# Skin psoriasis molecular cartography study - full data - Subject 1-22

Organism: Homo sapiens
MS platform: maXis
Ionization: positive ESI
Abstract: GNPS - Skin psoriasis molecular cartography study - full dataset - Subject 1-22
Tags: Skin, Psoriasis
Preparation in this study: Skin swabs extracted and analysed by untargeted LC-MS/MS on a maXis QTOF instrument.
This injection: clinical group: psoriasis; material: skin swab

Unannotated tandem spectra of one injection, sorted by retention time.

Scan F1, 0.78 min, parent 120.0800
m/z 120.0830=100, 96.9990=13

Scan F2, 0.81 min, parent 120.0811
m/z 120.0818=100, 119.9812=17

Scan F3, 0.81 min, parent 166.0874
m/z 120.0812=100, 166.0846=82, 121.0810=8, 84.9579=6, 143.9945=4

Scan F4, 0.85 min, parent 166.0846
m/z 166.0858=100, 120.0816=49, 121.0878=11, 149.0617=5, 113.9654=4, 124.0959=4, 132.0518=3, 143.9950=3, 125.9841=3, 136.9562=3, 162.0047=3, 102.9633=3

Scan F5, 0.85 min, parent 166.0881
m/z 166.0869=100, 120.0802=73, 162.0090=8, 121.0843=4, 106.0240=4, 138.0593=3, 124.0430=3, 149.0628=3, 131.0537=2, 120.8440=1

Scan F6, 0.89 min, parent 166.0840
m/z 166.0858=100, 120.0816=76, 121.0845=12, 162.0080=6, 149.0545=4, 150.0331=2, 143.9957=2, 124.0856=2, 103.0521=2, 120.1123=2, 131.0493=2, 84.9582=2, 107.0503=2, 138.9911=1

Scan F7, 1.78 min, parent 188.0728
m/z 188.0712=100, 146.0610=22, 142.9564=8, 161.0826=7, 170.0608=5

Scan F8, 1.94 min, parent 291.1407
m/z 291.1421=100, 270.0607=8, 123.0419=7, 240.0069=4, 230.1248=4, 204.8896=3

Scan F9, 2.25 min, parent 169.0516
m/z 169.0492=100, 141.0553=20, 109.0281=10, 151.0973=5, 151.0137=4, 81.0308=4, 147.0017=3

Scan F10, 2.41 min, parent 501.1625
m/z 501.1585=100, 369.1140=10, 241.1406=9, 197.0467=8, 219.0572=7, 231.0977=6, 237.1112=6, 307.0576=6, 229.0693=6, 191.0342=6, 342.0176=6, 281.1055=6, 283.1607=6, 176.0951=5

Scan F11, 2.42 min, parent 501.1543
m/z 501.1611=100, 219.0620=11, 317.0749=9, 263.0897=5, 241.1405=5, 157.0812=4, 247.9226=4, 457.0346=4, 251.1255=4, 331.1700=4, 333.0869=3, 374.9850=3, 403.0969=3, 284.1570=3

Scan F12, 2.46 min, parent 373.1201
m/z 373.1236=100, 336.0775=15, 133.0898=13, 337.2043=11, 320.0733=10, 263.0089=9, 230.0791=8, 258.1463=8, 325.0887=8, 339.0555=7, 213.1029=7, 357.1751=6, 357.2161=6, 77.9339=3

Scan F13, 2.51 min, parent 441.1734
m/z 441.1703=100, 251.1245=24, 160.9739=17, 176.1098=15, 181.0523=13, 398.4482=10, 215.1400=9, 252.0881=9, 375.1451=9, 313.1563=8, 402.9333=8, 335.0457=8, 327.0281=8, 439.1946=8

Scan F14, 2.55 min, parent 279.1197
m/z 279.1191=100, 120.0804=8, 201.9180=6, 233.0432=6, 225.1592=6, 221.1139=5, 264.0935=4, 261.0479=3

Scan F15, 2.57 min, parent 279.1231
m/z 279.1211=100, 215.0661=7, 151.0409=7, 260.1417=7, 159.0475=7, 249.0981=6, 221.1204=6, 169.0859=6, 139.0372=6, 206.0889=6, 273.1275=6, 149.0181=5, 167.0688=5, 277.1055=4

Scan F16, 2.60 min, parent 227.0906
m/z 227.0878=100, 181.0487=41, 209.1542=20, 155.0665=14, 209.1218=12, 151.0372=10, 135.0843=9, 180.0782=9, 209.0782=9, 181.9511=8, 182.0538=6, 151.0721=6, 180.0275=6

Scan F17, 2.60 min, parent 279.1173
m/z 279.1196=100, 204.0741=8, 261.0430=8, 243.1548=6, 273.9688=2

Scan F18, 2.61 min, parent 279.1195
m/z 279.1198=100, 155.1011=8, 205.0749=7, 181.0869=6, 277.1004=5, 97.0609=5, 243.1535=5, 181.0493=4, 190.0417=4, 269.0779=4, 149.0228=3, 153.0506=2

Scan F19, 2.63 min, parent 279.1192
m/z 279.1200=100, 120.0841=4, 149.0212=4, 243.1561=2, 205.0852=2, 218.0434=2, 244.1305=2, 194.9800=2, 221.0750=2, 195.1123=2, 109.0677=2, 256.0141=2, 277.2893=2, 243.1252=2

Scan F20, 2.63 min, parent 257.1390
m/z 137.0607=100, 257.1413=72, 165.0923=65, 133.0632=46, 183.1000=26, 151.0707=22, 138.0663=20, 221.1238=19, 168.1382=18, 101.0610=17, 236.0039=17, 239.1415=16, 241.1048=16, 164.0765=15

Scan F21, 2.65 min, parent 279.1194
m/z 279.1191=100, 174.0992=11, 99.0459=9, 184.0444=8, 168.1047=7, 159.0766=6, 243.0173=6, 209.9440=6, 239.0961=6, 225.1449=5, 259.1194=5, 150.0237=2

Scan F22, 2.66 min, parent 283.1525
m/z 283.1488=100, 281.1382=12, 169.1871=8, 265.2503=7, 101.0614=6, 139.0350=6, 172.1165=6, 149.0968=6, 265.1397=5, 196.0707=5, 125.0270=5, 177.0053=5, 218.1187=4, 165.0952=3

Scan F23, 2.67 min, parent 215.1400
m/z 139.0032=100, 179.1082=85, 174.9561=40

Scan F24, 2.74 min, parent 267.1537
m/z 267.1573=100, 109.0990=9, 207.1054=6, 161.0915=6, 191.1035=6, 183.0587=5, 235.0987=5, 251.1232=5, 123.1205=5, 249.0767=5, 250.0832=4, 250.1508=4, 208.1055=4, 143.0976=3

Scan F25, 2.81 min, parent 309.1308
m/z 309.1302=100, 307.1180=26, 207.0666=8, 264.1175=8, 139.0408=7, 193.1618=7, 213.1155=7, 221.0891=7, 251.1182=7, 193.0845=6, 255.1647=6, 256.9956=6, 242.9884=6, 285.0287=5

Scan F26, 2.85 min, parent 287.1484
m/z 213.1134=100, 167.0700=82, 287.1455=61, 195.1007=55, 163.0825=32, 212.0992=32, 211.0959=30, 180.0753=19, 193.0742=19, 139.0385=18, 247.0142=17, 209.1145=15, 243.1087=15, 214.1131=15

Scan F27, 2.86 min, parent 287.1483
m/z 213.1095=100, 195.1023=57, 167.0728=50, 287.1447=42, 163.0721=32, 180.0810=29, 164.0732=23, 227.1310=22, 135.0790=22, 214.1155=18, 233.1187=18, 211.0914=17, 166.1391=16, 257.2432=16

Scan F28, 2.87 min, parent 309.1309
m/z 309.1313=100, 234.0899=14, 307.1136=10, 307.1504=6, 273.0296=4, 215.0549=3, 211.0983=3, 137.0609=3, 281.0413=3, 254.8698=3, 248.0233=3, 278.1083=2, 209.0862=2, 251.1168=2

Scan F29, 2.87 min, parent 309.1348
m/z 309.1329=100, 234.0834=34, 307.1157=11, 278.0576=10, 166.1327=10, 230.0852=9, 292.1140=9, 307.1482=9, 267.1443=9, 290.1892=9, 137.0659=8, 275.0716=8, 190.7973=7, 285.0410=7

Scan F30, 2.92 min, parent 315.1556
m/z 279.1380=100, 297.1473=44, 279.0791=31, 298.1560=21, 95.0843=21, 211.0789=21, 280.1433=20, 267.1349=19, 281.1351=19, 284.9259=19, 229.0356=18, 267.0004=18, 308.1371=17, 313.1531=17
